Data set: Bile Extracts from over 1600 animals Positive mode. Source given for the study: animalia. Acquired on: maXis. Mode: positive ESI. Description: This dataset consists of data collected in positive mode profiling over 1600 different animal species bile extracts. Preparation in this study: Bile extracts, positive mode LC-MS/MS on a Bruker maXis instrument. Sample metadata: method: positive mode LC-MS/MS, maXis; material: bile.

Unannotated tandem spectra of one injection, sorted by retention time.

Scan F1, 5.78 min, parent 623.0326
540.005  100
623.033  89
558.017  40
477.988  38
455.987  23
393.971  23
475.994  23
415.973  15
413.976  15
541.010  13
331.954  13
289.944  6
457.969  6
351.956  6
478.985  6
287.948  5
291.939  5
395.964  5
269.935  5
333.947  5
353.953  4
125.991  4

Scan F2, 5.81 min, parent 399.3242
381.312  100
109.100  85
255.213  84
145.102  77
253.193  74
147.117  73
201.164  71
107.087  67
159.115  63
213.159  59
161.129  58
173.134  58
135.114  58
363.298  55
365.319  55
133.099  54
339.250  53
185.135  52
157.101  48
187.150  47
163.145  47
144.100  45

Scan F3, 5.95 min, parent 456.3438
456.344  100
313.275  13
383.340  9
199.142  6
227.168  6
133.101  6
157.107  6
282.281  6
161.135  6
175.144  6
107.081  5
109.091  5
119.089  5
257.186  5
159.111  5
253.201  5
401.342  5
171.117  5
365.314  5
383.289  5
173.129  5
257.232  4

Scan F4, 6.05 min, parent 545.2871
142.938  100
545.288  93
506.323  9
381.312  8
175.148  7
161.133  7
215.176  7
507.335  7
485.254  7
201.165  6
160.947  5
163.145  5
189.160  5
382.318  4
202.168  4
107.084  4
255.208  4
149.132  4
135.116  4
203.176  3
104.105  3
109.096  3

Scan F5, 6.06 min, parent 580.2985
557.278  100
539.270  39
558.283  32
540.277  12
575.288  12
580.299  12
559.281  12
521.251  11
576.294  7
190.956  6
190.944  6
541.267  4
560.278  3
503.251  3

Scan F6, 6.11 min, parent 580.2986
557.282  100
539.270  34
558.290  34
575.296  18
580.293  15
559.286  12
521.274  10
522.267  7
540.259  7
190.955  6
562.289  4
503.255  4
521.209  4
541.272  3
208.962  3
576.299  3

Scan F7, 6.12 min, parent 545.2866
142.938  100
545.285  99
201.161  10
148.001  9
175.145  8
485.261  8
257.224  8
135.116  8
215.176  8
507.326  7
506.328  7
145.102  6
381.306  6
250.112  6
126.019  6
530.317  6
161.126  6
508.335  5
264.131  5
144.939  5
189.168  5
203.163  5

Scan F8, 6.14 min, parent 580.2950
557.280  100
539.264  37
558.288  25
575.293  16
521.266  11
540.273  9
559.287  8
562.281  8
521.219  6
541.272  5
563.224  5
576.303  4
367.339  4
190.949  4
148.000  4
154.932  4
544.301  4
555.260  3
544.268  3
578.247  3
175.141  3
575.226  3

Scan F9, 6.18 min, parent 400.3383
400.335  100
144.102  46
341.271  16
239.232  16
145.103  14
133.102  11
342.256  10
149.131  10
255.216  9
159.114  9
257.241  8
256.209  7
173.136  7
283.261  7
129.071  6
183.120  6
309.256  6
287.202  6
311.284  6
169.101  5
133.969  5
151.976  5

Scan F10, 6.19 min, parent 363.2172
105.000  100
177.022  18
361.236  14
106.995  13
159.120  9
149.132  7
104.969  7
146.092  7
104.944  7
278.214  6
291.141  5
106.001  5
183.107  5
201.163  5
95.077  5
195.036  5
105.989  5
136.121  5

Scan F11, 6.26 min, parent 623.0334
540.007  100
623.034  84
477.990  40
558.019  29
393.969  27
455.988  27
475.995  25
413.976  20
415.971  15
541.008  14
331.954  14
351.959  8
289.943  7
457.985  7
478.986  7
329.955  6
311.949  6
353.956  5
291.942  5
204.975  5
559.023  5
395.965  5

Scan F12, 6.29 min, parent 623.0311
540.007  100
623.032  91
477.989  41
558.015  29
393.969  21
475.992  21
413.977  17
455.987  16
415.974  14
331.954  12
541.005  10
351.959  9
289.936  7
353.956  6
290.927  6
457.979  6
311.948  5
287.945  5
559.014  5
333.953  5
329.956  4
292.923  4

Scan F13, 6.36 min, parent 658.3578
341.303  100
202.068  96
220.081  94
483.377  31
342.311  27
184.061  19
221.086  15
166.045  8
335.127  7
485.362  7
294.076  7
238.074  7
127.062  7
427.365  6
203.068  6
349.225  6
186.061  6
142.941  6
640.335  5
197.137  5
587.331  5
542.325  5

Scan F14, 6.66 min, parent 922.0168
922.019  100
301.136  31
261.080  4
645.231  4
302.141  4
461.260  4
515.138  4
341.301  4
789.998  4
225.042  3
205.083  3
459.140  3
677.977  3
147.118  3
679.017  3
818.439  3

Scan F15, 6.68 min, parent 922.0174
922.019  100
301.141  43
302.138  10
586.303  6
623.317  4
625.367  4
303.146  4
790.010  4
270.095  4
698.230  4
262.882  3
624.321  3
351.215  3
443.261  3
696.220  3
184.077  3
283.022  3
564.482  3

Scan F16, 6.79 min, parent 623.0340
540.004  100
623.032  86
477.988  32
558.016  28
393.970  23
475.992  21
455.989  20
331.956  17
413.976  15
541.014  12
415.955  11
289.941  10
351.955  8
247.935  6
457.986  6
353.956  5
539.906  5
333.944  5
602.028  5
309.952  5
352.945  5
274.929  4

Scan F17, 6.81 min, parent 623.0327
623.032  100
540.006  99
477.989  40
558.014  37
475.995  22
455.986  21
393.969  17
413.973  17
415.967  15
331.954  12
351.959  12
541.006  11
289.941  8
478.978  7
333.940  6
395.962  6
291.935  5
329.956  5
559.019  5
247.927  5
373.958  5
416.961  4

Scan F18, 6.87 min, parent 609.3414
609.339  100
301.138  7
165.092  5
166.095  4
151.077  3
134.998  3
217.090  3
499.272  2
422.239  2
200.944  2
337.125  2
512.202  2
340.099  2
98.922  2

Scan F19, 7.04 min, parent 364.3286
364.331  100
139.069  12
126.061  11
251.049  9
336.319  6
362.249  6
362.298  6
126.023  5
232.057  5
255.204  5
350.071  5
165.096  5
124.042  5

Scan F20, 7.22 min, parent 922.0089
922.014  100
301.137  16
677.967  6
226.954  5
241.076  4
789.999  4
302.138  4
645.010  4
364.876  4
292.318  4
222.147  4
256.823  4
606.340  4
164.912  4
495.257  4

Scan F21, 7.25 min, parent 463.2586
445.248  100
415.204  40
446.255  39
375.170  27
401.184  23
399.214  20
402.200  20
361.156  18
430.229  17
385.186  16
390.188  16
416.205  15
376.176  15
389.184  14
374.157  12
400.204  12
373.156  10
447.263  10
371.168  10
445.166  9
387.155  9
417.219  9

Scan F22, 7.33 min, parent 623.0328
540.008  100
623.032  82
477.987  34
558.013  31
393.967  28
475.991  20
455.983  20
541.011  18
415.970  16
413.973  16
331.955  13
351.963  10
289.942  8
287.950  7
349.961  7
371.970  6
457.974  6
353.955  6
291.935  5
290.926  5
333.946  5
373.968  4

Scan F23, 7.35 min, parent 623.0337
540.008  100
623.035  90
558.019  45
477.990  39
393.974  30
455.986  25
475.992  24
413.974  18
331.953  14
415.972  13
541.006  12
457.984  9
351.963  9
291.938  8
329.951  8
333.950  7
413.935  7
245.940  6
289.950  6
456.982  5
478.990  5
373.962  5

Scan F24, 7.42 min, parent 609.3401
609.344  100
200.956  11
283.258  9
607.343  9
175.034  9
308.292  7
282.284  7
331.260  6
176.076  6

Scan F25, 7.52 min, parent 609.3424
609.342  100
301.135  13
283.265  12
200.947  11
329.182  7
607.327  6
184.066  6
282.272  6
352.218  6
159.976  5
183.106  5
203.010  5
327.182  5
305.193  5
475.288  5
534.962  5
347.192  5
310.312  5
284.275  5
563.277  5
606.308  5

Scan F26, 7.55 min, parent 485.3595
485.360  100
149.021  39
172.959  5
258.233  3
483.382  3
169.120  2

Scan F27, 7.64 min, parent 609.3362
327.225  100
609.336  37
328.232  26
607.358  25

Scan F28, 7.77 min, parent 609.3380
609.340  100
200.952  14
301.142  9
184.075  8
607.349  8
301.095  7
283.245  6
311.268  6
226.944  6
302.144  5
310.308  4
276.879  4
282.277  4
284.254  4
413.321  4
216.888  4

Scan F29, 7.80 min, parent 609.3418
283.264  100
200.952  54
282.272  42
200.938  41
135.004  36
374.311  33
373.183  32
393.316  31
150.100  28
220.174  28
428.275  27

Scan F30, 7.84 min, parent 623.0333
540.006  100
623.031  84
477.989  38
558.017  33
393.969  28
475.995  26
415.968  23
455.986  23
413.977  16
449.375  13
331.951  13
351.958  11
541.011  11
289.935  11
353.958  9
329.956  8
290.928  7
309.946  7
199.020  7
204.974  6
274.932  6
287.952  6

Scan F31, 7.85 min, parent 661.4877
661.483  100
301.139  16
135.001  13
226.922  9
659.372  8
385.193  6
301.115  5
619.125  5
465.232  5
226.946  5
200.955  5
310.328  5
368.227  5
225.075  5
320.891  5
309.180  5

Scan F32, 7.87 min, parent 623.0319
540.007  100
623.034  84
477.986  44
393.969  37
558.017  33
475.994  32
455.986  27
415.972  17
331.952  16
351.957  14
413.973  13
541.005  13
289.943  10
269.937  8
287.948  7
267.940  7
291.939  7
373.962  7
329.953  6
332.931  6
457.977  6
250.916  5

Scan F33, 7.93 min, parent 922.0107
922.015  100
301.141  17
226.948  14
200.953  11
216.926  9
514.889  6
163.032  6
302.150  6
310.933  6
840.611  6
618.040  6
347.027  6
301.107  5
158.967  5
381.364  5
726.505  5
479.309  5
647.422  5
672.757  5
570.929  5
586.265  5
758.484  5

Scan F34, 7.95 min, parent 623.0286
540.005  100
623.036  92
477.992  48
558.016  45
393.967  33
455.990  27
475.997  20
413.980  18
289.932  13
395.953  13
415.968  13
331.953  12
351.959  12
541.008  12
353.957  9
287.944  8
226.954  7
204.974  7
457.991  7
478.988  7
269.939  7
311.945  7

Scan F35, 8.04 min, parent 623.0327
623.032  100
540.004  93
558.015  38
477.989  34
393.971  30
413.972  18
455.992  17
475.994  17
415.967  16
541.004  15
331.953  12
351.964  11
557.965  11
269.942  9
289.943  8
287.947  7
353.948  6
414.969  6
292.923  5
351.927  5
373.962  5
329.957  5

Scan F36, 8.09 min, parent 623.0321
540.002  100
623.026  77
558.016  37
477.986  37
393.966  25
475.991  25
413.976  18
415.968  15
455.993  14
331.952  14
541.001  9
351.967  8
269.927  8
289.945  7
411.978  7
478.982  7
373.966  7
287.936  6
353.949  6
329.935  5
416.964  5
391.970  5

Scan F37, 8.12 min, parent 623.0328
540.005  100
623.034  96
477.987  51
558.020  28
475.990  25
393.967  25
455.984  20
413.978  17
415.972  15
331.955  14
541.005  11
351.952  8
478.977  7
289.943  7
539.919  6
333.940  6
371.966  6
559.023  5
457.956  5
373.961  5
248.978  5
416.966  5

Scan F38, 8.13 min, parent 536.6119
536.613  100
284.322  11
298.339  9
216.922  7
264.271  5
137.002  5
261.214  5
267.156  5

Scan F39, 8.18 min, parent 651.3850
651.381  100
223.021  19
221.004  14
132.986  8
116.994  6
162.996  5
159.004  5
104.993  4
119.013  4
452.347  4
475.360  4
475.336  4
476.355  4
222.974  4
193.005  3
209.058  3
127.033  3
586.263  3
174.998  3
385.100  3
453.372  3
176.070  3

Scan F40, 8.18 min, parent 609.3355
165.091  100
609.337  46
283.264  21
200.953  14
166.095  13
141.016  6
137.095  6
310.310  5
431.353  4
111.118  4
329.191  3
607.276  3
165.050  3
177.087  3

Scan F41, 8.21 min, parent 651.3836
651.380  100
132.987  15
223.021  10
116.992  10
452.346  9
475.353  9
216.919  9
209.053  8
557.388  8
586.307  7
163.004  7
200.934  7
649.422  7
553.360  6
649.608  6
649.494  6
391.924  5
581.376  5
128.987  5
141.062  5
634.384  5
648.468  5

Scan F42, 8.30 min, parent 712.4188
528.308  100
148.003  70
529.312  36
530.324  9
546.322  7
694.383  5
651.375  5
328.141  4
201.165  4
206.882  4
366.164  4
694.422  4
586.308  3
149.984  3
354.180  3

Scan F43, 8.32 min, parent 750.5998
413.264  100
414.267  33
184.075  20
301.143  14
216.920  10
226.950  6
415.273  5
413.154  4
241.070  4
417.315  3
302.140  3

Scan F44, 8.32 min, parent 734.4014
184.074  100
568.296  50
734.411  33
569.307  28
200.954  16
393.303  13
216.918  8
570.299  7
185.065  6
394.307  6
615.417  5
270.969  4
226.954  3
310.309  3
586.334  3
125.001  3
568.140  3

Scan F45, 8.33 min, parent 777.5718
777.566  100
184.072  14
200.953  5
216.910  4
206.891  4
436.877  4
774.527  3
226.929  3
437.199  3
339.286  2
146.958  2
208.108  2
146.974  2
459.232  2
389.309  2
541.029  2
698.507  2
388.848  2
260.793  2
142.935  2

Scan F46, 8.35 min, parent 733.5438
733.542  100
184.072  51
568.301  10
200.953  7
569.312  6
568.245  3
185.073  3
226.948  3
282.290  3
339.286  3
570.315  3
394.297  2
218.923  2
158.964  2
393.306  2
282.266  2
190.919  2
256.970  2

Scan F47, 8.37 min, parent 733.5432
184.072  100
733.546  88
568.311  18
200.956  16
569.296  10
216.922  8
393.307  7
206.896  6
258.821  6
185.070  5
196.871  4
326.908  4
336.926  4
394.297  4
184.027  4
396.381  4
393.259  3
396.854  3
394.894  3
717.593  3
135.000  3
226.950  3

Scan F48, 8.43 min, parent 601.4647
601.467  100
200.954  26
158.954  4
135.005  4
259.067  3
201.954  3
391.861  3
196.873  3
142.939  3
598.618  3
580.413  3
196.853  3
144.907  3
190.046  3
224.874  3

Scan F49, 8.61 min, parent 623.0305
540.007  100
623.031  77
558.015  54
477.989  53
455.989  34
393.965  32
476.000  29
413.975  27
331.952  24
415.970  22
351.946  19
541.009  14
226.956  12
287.953  11
457.982  11
478.974  11
216.925  10
414.981  10
558.992  10
539.891  10
353.937  9
475.917  9

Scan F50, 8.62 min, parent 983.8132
983.808  100
226.952  20
158.960  15
227.953  13
352.897  11
135.002  9
216.928  8
479.249  7
810.586  7
266.855  7
810.671  7
441.322  7
576.702  7
360.862  6
386.887  6
715.505  6
200.948  6
328.891  6
572.767  6
591.806  6
326.896  6
167.142  6

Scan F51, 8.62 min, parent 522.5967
522.594  100
190.921  10
270.313  8
184.076  8
200.949  5
270.281  5
272.312  4
132.095  4
200.145  4

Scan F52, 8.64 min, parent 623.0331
540.008  100
623.038  80
477.986  44
558.018  36
475.987  35
455.983  28
415.968  26
393.972  25
216.924  21
541.004  17
413.981  16
539.938  16
226.954  15
333.951  15
158.962  14
331.939  12
395.969  11
351.962  9
287.953  7
291.941  7
274.924  7
290.933  7

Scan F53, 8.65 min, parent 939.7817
939.781  100
226.948  34
937.575  29
200.957  27
216.923  26
462.878  19
200.940  14
336.929  13
937.521  12
810.616  11
368.892  11
937.786  10
810.564  9
707.185  9
268.943  9
352.898  9
404.862  9
937.318  9
146.982  8
541.902  8
603.517  8
651.293  8

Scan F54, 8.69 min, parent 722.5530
722.555  100
184.073  6
586.311  2
216.921  2
200.953  2
301.131  2
218.921  2
226.946  1
264.850  1
146.972  1
442.295  1
589.399  1
216.096  1
542.496  1
266.840  1
326.893  1
706.572  1
587.317  1
271.140  1
185.077  1
140.063  1
206.900  1

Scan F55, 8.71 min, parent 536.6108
536.608  100
284.288  7
216.910  5
298.334  3
284.337  3
264.271  3
256.237  3
283.286  3
200.945  2
206.886  2
219.121  2
270.307  2

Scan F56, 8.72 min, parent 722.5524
722.558  100
184.074  24
226.954  8
441.294  7
158.963  7
216.920  5
185.075  5
586.322  4
218.905  4
542.489  4
200.955  4
320.858  3
301.146  3
587.294  3
326.897  3
259.920  3
203.057  3
266.293  3
266.835  3
380.960  3
719.509  3
441.241  2

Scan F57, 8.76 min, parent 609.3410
609.340  100
200.949  63
283.258  28
284.262  15
218.916  14
226.951  14
607.323  13
310.309  9
311.294  8
216.914  7
607.432  6
208.888  6
135.005  5
331.916  4
282.278  4
310.282  4
162.019  4
200.914  4
279.068  4
295.084  4
606.455  4

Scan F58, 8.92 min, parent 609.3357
200.952  100
609.343  88
283.260  44
282.269  15
226.950  14
313.185  10
216.923  10
135.002  9
553.383  9
310.287  8
210.881  8
218.910  8
311.278  7
201.956  6
607.298  6
301.125  6
310.318  6
311.318  6
255.220  6
354.278  6
607.234  6
206.894  6

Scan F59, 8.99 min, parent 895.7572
895.756  100
226.950  15
216.921  10
352.868  3
391.198  3
232.907  3
135.003  3
420.883  2
294.925  2
158.970  2
200.952  2
270.983  2
418.804  2
892.523  2
430.901  2
200.915  2
149.928  2
273.013  2
893.753  2
373.240  2
158.952  2
290.891  2

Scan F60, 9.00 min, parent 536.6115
536.606  100
216.917  16
206.898  12
200.949  6
216.885  6
135.005  5
265.967  5
198.864  5
244.819  5
138.909  5
298.358  4
494.354  4
186.115  4
363.136  4
208.887  4
299.342  4
107.052  4
283.287  4
479.295  4
